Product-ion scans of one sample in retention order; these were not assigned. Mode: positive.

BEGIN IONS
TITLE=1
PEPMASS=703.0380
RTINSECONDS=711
129.983 7
149.092 9
150.125 9
158.965 24
226.951 52
257.099 8
294.942 12
324.256 9
362.928 25
363.924 8
430.912 100
494.922 9
495.260 13
498.900 17
499.954 9
535.157 7
551.327 10
557.306 8
566.887 13
607.406 7
635.336 7
641.137 10
643.608 7
663.454 11
670.467 9
685.712 8
698.982 8
701.404 15
END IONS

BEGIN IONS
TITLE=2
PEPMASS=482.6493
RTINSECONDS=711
107.965 17
177.115 15
226.947 18
227.125 14
243.240 14
243.936 16
254.288 18
255.301 20
256.264 15
256.290 15
257.262 33
258.285 18
264.094 15
265.957 19
291.214 19
314.168 23
344.872 17
381.415 15
382.290 20
399.285 14
437.488 18
441.298 100
442.298 37
443.298 27
479.542 18
480.302 12
480.510 65
END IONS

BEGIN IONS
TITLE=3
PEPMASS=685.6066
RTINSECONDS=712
129.988 7
136.108 5
158.962 13
226.952 16
227.030 6
311.926 5
329.245 7
362.927 5
379.918 5
383.330 5
419.222 5
460.498 5
496.276 11
498.899 5
564.776 6
582.887 5
613.412 5
621.436 5
626.560 6
629.398 5
642.388 5
650.436 5
662.447 5
669.044 8
670.759 6
675.974 7
679.937 6
683.434 100
END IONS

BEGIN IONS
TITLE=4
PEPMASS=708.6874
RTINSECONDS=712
158.960 5
364.928 5
383.141 14
439.204 34
441.209 5
495.265 100
496.264 39
497.282 6
507.135 5
551.326 40
552.329 17
553.336 10
607.389 18
608.396 4
663.454 46
664.455 28
665.468 9
704.810 5
705.576 5
END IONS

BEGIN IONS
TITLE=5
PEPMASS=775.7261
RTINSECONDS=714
108.081 51
111.095 22
116.110 20
127.037 20
137.129 19
226.950 38
227.954 26
245.193 26
281.256 18
313.275 49
369.885 20
419.176 20
442.266 19
469.921 27
497.312 100
498.311 27
519.164 25
519.296 32
551.325 26
573.948 20
654.949 19
665.466 20
679.474 20
771.487 44
772.483 47
772.557 24
772.865 28
773.486 21
END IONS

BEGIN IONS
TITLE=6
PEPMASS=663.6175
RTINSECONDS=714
226.951 50
309.292 24
315.195 20
320.854 38
362.923 58
371.168 23
383.138 33
406.298 19
430.910 43
439.200 54
440.204 37
457.297 25
457.803 20
495.264 100
496.270 93
497.273 27
509.332 22
525.936 39
526.329 22
544.389 25
551.332 47
552.332 48
596.902 23
607.391 30
608.398 59
648.235 19
660.409 25
661.456 22
END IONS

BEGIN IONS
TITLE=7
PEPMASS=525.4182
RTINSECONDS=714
209.078 21
216.918 17
226.949 16
227.206 19
228.239 29
243.936 21
255.287 17
268.298 22
271.315 17
283.276 19
321.857 17
322.925 19
323.193 16
325.067 18
357.143 16
362.752 19
388.854 26
407.454 19
439.146 19
464.522 31
480.517 29
481.526 17
499.492 17
522.523 19
522.597 43
523.439 22
523.471 18
523.601 100
END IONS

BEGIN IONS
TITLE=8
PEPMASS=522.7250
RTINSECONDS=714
121.063 79
130.158 84
150.027 100
150.124 68
184.891 93
233.114 70
255.280 64
265.150 68
270.315 88
310.045 64
369.036 73
385.181 70
389.270 75
403.947 77
442.304 93
456.327 91
457.152 75
463.260 66
464.522 68
478.083 75
480.517 75
481.260 86
503.489 75
517.420 70
519.337 86
519.608 100
520.330 71
520.543 71
END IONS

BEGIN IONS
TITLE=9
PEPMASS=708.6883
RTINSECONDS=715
383.142 6
439.203 28
440.203 10
495.266 100
496.268 36
497.269 8
551.328 58
552.331 21
607.390 18
608.391 7
663.454 75
664.456 31
665.458 9
END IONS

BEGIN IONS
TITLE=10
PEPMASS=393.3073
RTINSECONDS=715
149.014 45
158.963 100
190.974 42
197.972 44
215.099 42
226.948 56
238.147 56
256.962 48
269.140 44
272.178 49
322.957 48
391.196 43
391.285 31
391.318 63
END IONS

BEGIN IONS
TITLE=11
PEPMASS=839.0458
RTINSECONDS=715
126.113 7
149.065 5
158.960 8
173.078 100
173.118 6
174.082 9
175.122 16
176.129 7
176.143 7
226.952 64
294.934 8
311.922 8
362.919 8
430.911 9
498.899 9
507.295 6
510.335 6
510.847 7
566.891 6
567.913 7
634.878 13
685.433 10
702.860 15
771.483 14
772.494 5
775.551 14
835.553 5
837.487 6
END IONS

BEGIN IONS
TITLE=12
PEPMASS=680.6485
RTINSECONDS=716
298.285 4
384.144 5
385.280 5
406.960 4
439.201 40
440.201 10
447.907 7
495.265 87
496.269 34
497.277 9
551.326 30
552.327 7
553.331 5
607.392 19
608.396 7
613.332 4
663.453 100
664.456 48
665.458 14
678.493 6
END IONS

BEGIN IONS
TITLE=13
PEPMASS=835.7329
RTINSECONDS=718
142.092 8
145.084 7
158.965 14
173.078 100
174.082 10
175.090 7
175.122 17
175.161 7
176.129 8
177.141 9
179.160 7
218.912 7
226.950 63
243.936 9
362.926 13
379.917 7
430.915 10
465.223 8
566.887 23
634.872 10
658.595 7
685.440 12
686.441 17
702.867 16
703.862 8
770.862 9
771.476 8
833.587 7
END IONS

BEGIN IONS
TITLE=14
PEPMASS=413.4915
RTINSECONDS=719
116.048 8
117.068 19
144.080 100
145.083 9
150.124 9
153.951 7
157.133 11
172.115 8
256.066 9
268.301 19
270.312 28
271.314 8
277.081 8
315.124 11
328.963 7
337.133 9
337.225 7
345.130 8
345.189 9
347.218 8
349.183 13
369.219 7
371.163 6
373.156 7
379.002 10
411.208 7
411.238 6
411.746 7
END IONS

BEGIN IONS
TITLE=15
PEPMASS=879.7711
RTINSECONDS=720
158.961 5
215.089 6
217.104 100
218.107 10
226.951 16
430.918 6
741.879 4
END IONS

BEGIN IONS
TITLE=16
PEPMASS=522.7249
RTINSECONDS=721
115.122 54
129.988 45
240.264 46
270.277 45
316.004 47
342.146 49
371.728 49
434.886 45
441.304 49
442.283 51
452.218 44
454.501 45
456.136 49
457.850 48
458.928 44
462.374 54
464.521 100
465.520 45
486.302 62
487.759 53
488.326 52
492.543 45
519.801 57
519.835 67
520.239 53
520.333 64
520.547 48
520.583 92
END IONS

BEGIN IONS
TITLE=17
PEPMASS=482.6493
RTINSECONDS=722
142.073 13
147.150 12
177.112 16
188.103 13
226.254 13
226.955 15
227.131 13
254.284 14
255.286 23
256.264 12
259.286 11
286.306 11
296.329 19
314.101 12
315.160 14
342.253 12
347.014 11
349.008 13
356.380 12
413.234 13
441.296 100
441.355 12
442.302 40
453.942 16
464.516 14
465.521 18
479.904 11
480.508 32
END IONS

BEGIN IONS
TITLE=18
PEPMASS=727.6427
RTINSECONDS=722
226.948 5
685.435 100
686.440 57
687.443 16
725.665 5
END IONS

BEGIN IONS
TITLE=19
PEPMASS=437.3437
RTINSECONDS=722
129.988 67
154.100 100
156.991 71
165.026 50
173.077 53
189.013 56
221.147 50
226.950 58
227.119 58
232.977 54
233.983 55
252.892 54
287.076 51
301.172 55
301.203 47
320.867 55
321.140 59
322.857 64
334.974 65
353.120 60
371.161 73
372.154 51
385.140 54
389.341 51
404.239 56
424.329 63
435.231 50
435.260 59
END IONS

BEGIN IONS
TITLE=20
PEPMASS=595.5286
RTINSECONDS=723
150.129 28
158.963 38
171.063 27
172.115 24
184.886 30
226.948 91
242.289 24
252.870 29
257.023 23
260.142 24
294.934 24
362.063 31
362.925 43
367.204 26
430.915 34
459.180 27
464.516 26
489.651 27
493.560 30
494.568 23
525.282 100
526.301 35
542.265 23
550.381 27
550.587 49
555.471 35
563.869 33
578.615 25
END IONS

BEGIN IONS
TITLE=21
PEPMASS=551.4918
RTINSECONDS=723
210.993 40
217.118 51
226.252 38
226.951 76
227.960 44
241.209 50
254.285 50
255.287 44
282.948 41
299.317 37
319.914 43
320.260 38
329.238 50
336.320 48
351.167 41
363.940 50
371.157 39
371.230 51
416.971 36
464.512 73
481.255 100
482.263 84
492.546 47
504.436 54
513.454 43
548.614 37
549.612 41
549.821 37
END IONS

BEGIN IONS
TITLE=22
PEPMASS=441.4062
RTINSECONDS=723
119.999 22
159.112 20
173.072 23
174.112 24
225.010 28
226.951 51
255.287 24
265.954 29
270.978 22
275.038 22
275.109 39
276.694 32
285.211 21
286.308 22
293.040 27
315.156 49
336.225 24
371.162 100
372.161 33
373.046 27
412.082 29
420.738 22
424.333 26
438.238 52
438.503 41
439.146 22
439.292 30
439.780 27
END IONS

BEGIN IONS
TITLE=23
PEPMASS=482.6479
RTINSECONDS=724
104.061 30
120.082 33
130.158 27
135.006 23
150.127 23
213.117 29
215.257 25
227.954 22
240.301 27
254.283 67
255.293 34
258.279 22
265.961 27
266.987 31
280.103 23
282.318 43
283.269 26
296.323 24
318.983 23
324.364 27
437.484 31
441.298 100
442.299 59
443.294 37
465.521 29
479.207 24
480.296 25
480.549 28
END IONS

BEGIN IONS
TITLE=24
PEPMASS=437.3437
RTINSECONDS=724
158.969 51
163.056 53
175.947 71
217.108 57
233.913 65
243.942 69
290.189 49
291.112 63
300.164 49
309.061 61
317.208 51
324.153 58
326.094 64
335.178 54
368.097 58
369.113 72
371.160 100
371.249 54
372.020 58
434.261 65
435.212 51
435.331 50
435.725 67
END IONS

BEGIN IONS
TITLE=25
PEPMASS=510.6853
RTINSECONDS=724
133.091 35
134.999 26
183.180 33
210.124 27
226.948 40
242.044 32
270.975 26
282.313 27
283.340 35
311.016 26
336.812 31
439.363 26
441.296 76
442.309 31
455.316 28
466.507 26
471.106 47
473.100 37
475.963 26
492.562 33
499.346 26
507.320 41
507.569 28
507.763 30
508.228 35
508.324 32
508.390 26
508.546 100
END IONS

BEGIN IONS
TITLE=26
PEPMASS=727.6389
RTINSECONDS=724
178.126 5
181.086 6
226.950 13
235.135 6
248.143 5
288.153 5
311.290 4
318.876 6
371.238 5
424.280 5
430.908 7
459.312 5
466.822 7
482.479 5
516.294 6
566.894 7
622.875 5
648.798 5
657.358 5
660.456 5
673.932 5
685.435 100
685.614 5
686.439 54
687.445 27
688.452 5
725.015 5
725.550 5
END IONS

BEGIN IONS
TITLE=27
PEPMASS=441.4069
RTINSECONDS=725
158.961 42
165.083 45
167.011 51
185.078 51
218.916 49
246.073 52
273.055 46
273.160 55
302.174 45
304.975 45
309.026 55
315.152 34
319.196 47
329.162 58
353.165 40
370.142 53
371.158 100
372.164 81
375.220 51
389.164 40
399.214 46
401.129 43
438.238 28
439.239 53
439.337 59
439.371 51
END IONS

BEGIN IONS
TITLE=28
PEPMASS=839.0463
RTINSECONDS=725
158.959 14
159.961 13
172.089 9
173.076 8
174.131 8
225.993 9
226.951 100
227.959 18
242.924 12
265.127 10
265.962 12
294.935 17
306.018 8
345.012 8
362.927 37
368.971 9
430.919 10
431.909 8
498.907 17
566.890 37
567.887 13
634.868 12
702.857 51
704.879 10
707.887 10
726.623 8
770.861 8
772.491 11
END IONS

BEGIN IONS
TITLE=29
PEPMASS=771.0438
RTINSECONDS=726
108.082 10
108.108 8
135.010 9
150.129 8
151.130 11
158.964 20
226.951 100
227.960 8
331.125 9
334.978 9
362.925 21
407.225 9
430.913 71
431.911 11
455.282 9
469.926 12
479.176 8
494.565 12
498.900 56
499.904 10
500.903 9
530.844 8
566.889 53
567.299 9
568.890 10
597.879 8
634.869 34
702.862 10
END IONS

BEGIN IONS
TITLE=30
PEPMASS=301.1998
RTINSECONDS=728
109.099 51
113.861 55
165.011 44
173.126 44
177.118 48
180.048 49
189.019 56
227.086 52
232.985 100
240.227 46
241.231 43
243.126 57
283.173 54
299.103 49
299.173 41
299.216 57
299.348 67
END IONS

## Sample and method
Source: Cyanobacteria
MS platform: maXis
Preparation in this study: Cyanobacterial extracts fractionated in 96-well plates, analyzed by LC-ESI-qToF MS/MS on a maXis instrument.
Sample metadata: method: LC-ESI-qToF MS/MS, maXis
Data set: Cyanobacteria
